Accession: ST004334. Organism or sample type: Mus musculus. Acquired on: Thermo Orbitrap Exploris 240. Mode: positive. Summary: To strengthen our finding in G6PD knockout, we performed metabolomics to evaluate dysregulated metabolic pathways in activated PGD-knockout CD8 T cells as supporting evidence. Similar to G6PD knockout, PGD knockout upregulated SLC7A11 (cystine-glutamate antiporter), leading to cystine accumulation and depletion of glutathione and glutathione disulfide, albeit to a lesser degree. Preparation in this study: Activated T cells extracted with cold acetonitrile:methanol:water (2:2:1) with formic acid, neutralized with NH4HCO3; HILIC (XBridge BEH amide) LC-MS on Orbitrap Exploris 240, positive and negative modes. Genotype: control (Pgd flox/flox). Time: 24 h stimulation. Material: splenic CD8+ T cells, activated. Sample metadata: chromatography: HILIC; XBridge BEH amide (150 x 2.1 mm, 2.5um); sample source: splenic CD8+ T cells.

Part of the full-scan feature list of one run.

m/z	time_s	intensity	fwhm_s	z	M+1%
220.118	493	5.5e6	8	1	9
242.100	493	2.1e6	8	1	9
278.171	494	1.0e6	6	1	11
240.180	494	9.7e5	60	-	-
166.086	503	5.3e6	11	1	10
205.097	503	1.3e6	17	1	10
188.070	503	1.1e6	17	1	9
120.081	507	2.9e6	10	1	9
232.154	513	4.3e6	20	1	12
120.081	516	1.5e6	6	-	-
120.081	521	1.3e6	8	-	-
179.035	522	9.3e5	25	-	-
139.123	526	1.1e6	23	1	6
132.102	531	1.3e7	11	1	7
253.037	532	9.2e5	54	1	7
132.102	534	1.4e7	9	1	7
198.087	534	1.0e6	9	1	7
300.202	534	9.7e5	58	-	-
303.056	534	7.2e5	14	1	10
195.123	535	2.6e6	57	-	-
132.102	550	1.0e7	14	-	-
132.102	561	1.3e7	12	-	-
179.035	563	1.1e6	30	1	4
150.058	563	8.0e5	9	-	-
239.149	564	1.9e6	7	-	-
150.058	567	9.4e5	4	-	-
218.139	567	9.2e5	10	-	-
240.180	573	8.5e5	25	-	-
132.102	574	9.9e6	14	-	-
218.139	574	9.8e5	10	1	9
150.058	576	1.4e6	9	1	4
134.117	576	7.0e5	4	-	-
176.139	581	5.1e6	5	-	-
239.149	583	2.0e6	41	-	-
134.118	589	7.6e5	8	1	4
176.139	596	8.2e6	19	1	8
281.074	601	7.8e5	11	1	10
303.056	601	7.6e5	24	1	10
152.032	603	9.0e5	8	1	3
182.081	609	1.2e6	12	-	-
179.035	609	1.1e6	9	-	-
182.081	617	1.4e6	20	-	-
335.106	624	1.1e6	10	1	16
126.022	626	1.6e7	10	-	-
148.004	626	8.7e5	8	-	-
198.025	626	7.0e5	6	-	-
144.982	627	8.1e5	9	-	-
139.123	629	1.5e6	6	1	7
157.134	629	1.3e6	12	1	7
126.022	630	5.2e7	7	1	2
175.071	630	7.3e5	6	1	6
198.025	631	2.8e6	10	1	5
251.037	632	1.0e7	7	1	4
376.051	632	2.4e6	6	1	5
501.066	632	1.5e6	6	1	8
148.004	632	1.1e6	7	1	2
300.202	632	1.0e6	21	1	13
626.080	632	9.0e5	7	1	13
229.154	647	8.0e5	21	1	10
204.123	652	1.7e7	12	1	10
195.123	652	3.5e6	35	-	-
240.180	652	8.2e5	56	-	-
157.083	652	7.4e5	24	1	6
144.982	652	7.1e5	17	-	-
144.982	658	7.5e5	14	1	4
204.123	660	2.6e7	12	1	10
256.175	662	6.9e5	37	-	-
300.201	665	1.2e6	38	-	-
205.061	665	7.1e5	7	-	-
195.122	666	3.8e6	64	-	-
205.067	667	7.8e6	19	1	6
203.053	667	3.1e6	10	-	-
203.052	674	3.6e6	18	1	6
198.097	675	6.8e5	8	1	4
205.060	685	7.6e5	20	-	-
138.052	693	7.4e5	7	-	-
239.149	695	2.9e6	87	-	-
204.134	697	1.0e6	28	1	5
138.053	699	1.1e6	11	1	4
157.084	716	1.2e6	15	1	5
144.982	730	9.0e5	38	-	-
157.133	746	8.4e5	35	1	5
132.066	751	9.1e6	6	1	6
195.122	753	3.8e6	37	-	-
144.982	753	8.7e5	6	-	-
151.096	753	7.0e5	66	-	-
132.067	754	1.2e7	8	1	5
132.069	758	2.4e7	5	-	-
132.071	759	1.7e7	5	-	-
195.123	759	4.1e6	6	-	-
133.069	759	7.0e5	14	-	-
132.072	761	2.5e7	5	-	-
132.073	762	3.0e7	11	1	1
132.075	765	4.3e7	7	1	4
195.123	765	4.4e6	6	-	-
132.070	770	2.0e6	6	-	-
132.068	771	1.8e7	21	-	-
157.084	773	7.0e5	12	-	-
132.066	776	1.5e7	15	1	6
384.089	776	8.0e5	9	1	13
